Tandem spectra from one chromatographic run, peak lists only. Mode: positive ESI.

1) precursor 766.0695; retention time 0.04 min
strong (>30%): 145.046 644.011
medium (5-30%): 622.027 645.019
weak (<5%): 695.966

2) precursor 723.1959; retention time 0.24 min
strong (>30%): 381.079
medium (5-30%): 382.082 383.078

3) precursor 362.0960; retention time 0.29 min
strong (>30%): 203.052
medium (5-30%): 97.027 127.038 145.048 177.008 185.041 189.005 191.037 200.042 201.003 207.014 219.016 261.027 279.038

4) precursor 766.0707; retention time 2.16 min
strong (>30%): 145.046 644.011
medium (5-30%): 622.035 645.013
weak (<5%): 146.051

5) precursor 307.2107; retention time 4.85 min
strong (>30%): 153.002 155.017 171.013
medium (5-30%): 121.012 137.006 156.995 172.013 173.010 223.113
weak (<5%): 119.015 139.022 156.018 189.025

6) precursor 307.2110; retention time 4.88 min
strong (>30%): 137.008 153.001 155.017 171.012
medium (5-30%): 121.012 156.016 156.996 172.013 173.011 223.114
weak (<5%): 139.024 154.003 239.110

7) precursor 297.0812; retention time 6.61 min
strong (>30%): 225.043 267.001 283.028
medium (5-30%): 226.040 248.985 265.018 267.996 268.998 281.050 284.029 285.026 286.012

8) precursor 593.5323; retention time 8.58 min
strong (>30%): 593.532
medium (5-30%): 95.017 245.226 575.522 576.527
weak (<5%): 117.070 121.102 131.088 323.238 331.300

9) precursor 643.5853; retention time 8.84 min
strong (>30%): 171.013 391.305
medium (5-30%): 121.012 137.007 139.021 153.002 155.019 172.014 173.009 391.262 392.310 393.305 407.301 643.589

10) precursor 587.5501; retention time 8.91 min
strong (>30%): 587.549
weak (<5%): 311.298 558.015 585.406

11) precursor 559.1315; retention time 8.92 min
strong (>30%): 559.130
medium (5-30%): 223.063 225.059 299.059 301.060 357.068
weak (<5%): 224.059 226.044 227.038 287.006 300.058 355.065 356.067 358.069

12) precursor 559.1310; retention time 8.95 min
strong (>30%): 559.132
medium (5-30%): 223.061 225.056 285.009 299.061 301.056 357.068
weak (<5%): 224.061 227.040 287.003 302.062 356.071 358.069 373.096

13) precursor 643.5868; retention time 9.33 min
strong (>30%): 153.002 155.017 171.012 391.306 641.423
medium (5-30%): 121.014 137.007 156.018 172.012 173.008 392.304 393.303 407.301 643.588

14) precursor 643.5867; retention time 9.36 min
strong (>30%): 171.011 391.305 643.586
medium (5-30%): 121.011 137.006 139.022 153.001 155.018 172.015 173.009 392.308 393.303 515.371 641.419

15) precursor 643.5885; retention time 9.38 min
strong (>30%): 137.007 153.001 155.017 171.012 391.304 643.586
medium (5-30%): 121.013 138.986 156.019 172.013 283.259 365.264 392.307 393.308

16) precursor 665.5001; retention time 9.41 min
strong (>30%): 171.013 665.496
medium (5-30%): 121.013 137.008 153.000 155.019 156.016 157.000 353.232 391.306 392.313 409.255 643.587 644.593

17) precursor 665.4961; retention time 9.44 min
strong (>30%): 153.003 171.013 391.305 665.495
medium (5-30%): 121.013 137.007 155.020 172.014 311.294 353.236 392.304 643.586 644.591 663.449

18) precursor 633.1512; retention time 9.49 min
strong (>30%): 633.150
medium (5-30%): 223.063 285.007 287.007 299.062 300.060 301.057 355.070 356.068 357.068 358.068
weak (<5%): 225.055 361.026 373.098

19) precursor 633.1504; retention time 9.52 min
strong (>30%): 633.150
medium (5-30%): 223.062 225.057 285.007 287.008 299.060 300.061 301.058 355.070 356.070 357.067 358.068
weak (<5%): 167.053 361.025

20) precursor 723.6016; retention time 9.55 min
strong (>30%): 723.602

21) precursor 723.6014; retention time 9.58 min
strong (>30%): 723.602

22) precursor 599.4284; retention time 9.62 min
strong (>30%): 599.427
weak (<5%): 321.241 597.561

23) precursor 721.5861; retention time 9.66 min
strong (>30%): 721.586
medium (5-30%): 148.997 397.385 577.514 599.428
weak (<5%): 147.120

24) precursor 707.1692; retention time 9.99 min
strong (>30%): 707.169
medium (5-30%): 223.063 299.062 301.058 355.069 356.073 357.067 361.024
weak (<5%): 225.043 285.009 300.062 358.068 359.028 373.095

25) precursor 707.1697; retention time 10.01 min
strong (>30%): 707.170
medium (5-30%): 223.063 299.061 301.058 355.069 356.070 357.067 361.025
weak (<5%): 285.008 300.061 359.027 360.027 373.096 431.089

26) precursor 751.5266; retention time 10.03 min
strong (>30%): 148.997 625.515 751.527
medium (5-30%): 167.007 469.271 470.278 603.534 604.539 623.500 626.525 627.525 748.500 749.509
weak (<5%): 605.536

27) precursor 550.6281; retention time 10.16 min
strong (>30%): 550.628
weak (<5%): 296.253

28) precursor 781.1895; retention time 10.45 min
strong (>30%): 781.189
medium (5-30%): 184.072 223.062 299.062 301.056 355.069 356.071 357.068 359.028 373.098
weak (<5%): 285.009 360.027 361.032 371.101

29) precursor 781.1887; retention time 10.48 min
strong (>30%): 781.189
medium (5-30%): 223.063 299.062 300.062 301.058 355.071 356.071 357.068 359.027 361.026
weak (<5%): 285.008 360.028 371.101 373.097

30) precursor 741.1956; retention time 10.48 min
strong (>30%): 167.054 239.093 299.061 359.028
medium (5-30%): 149.044 225.043 281.049 300.061 301.059 344.974 355.069 360.028 361.027 415.037

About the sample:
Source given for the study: food metagenome
Mass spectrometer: maXis
Preparation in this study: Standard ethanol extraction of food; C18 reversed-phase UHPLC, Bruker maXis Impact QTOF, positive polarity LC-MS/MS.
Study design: Untargeted LC-MS/MS profiling of many fruit, vegetable and mixed food items from the Global FoodOmics project, each extracted with ethanol. The design is a catalogue of different foods, with blanks and standard mixes.
Run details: method: C18 UHPLC, positive mode, maXis Impact; extract: ethanol; material: Cookie_macaroon
Project: GFOP - Food - plate26 fruit/veg mixed
MassIVE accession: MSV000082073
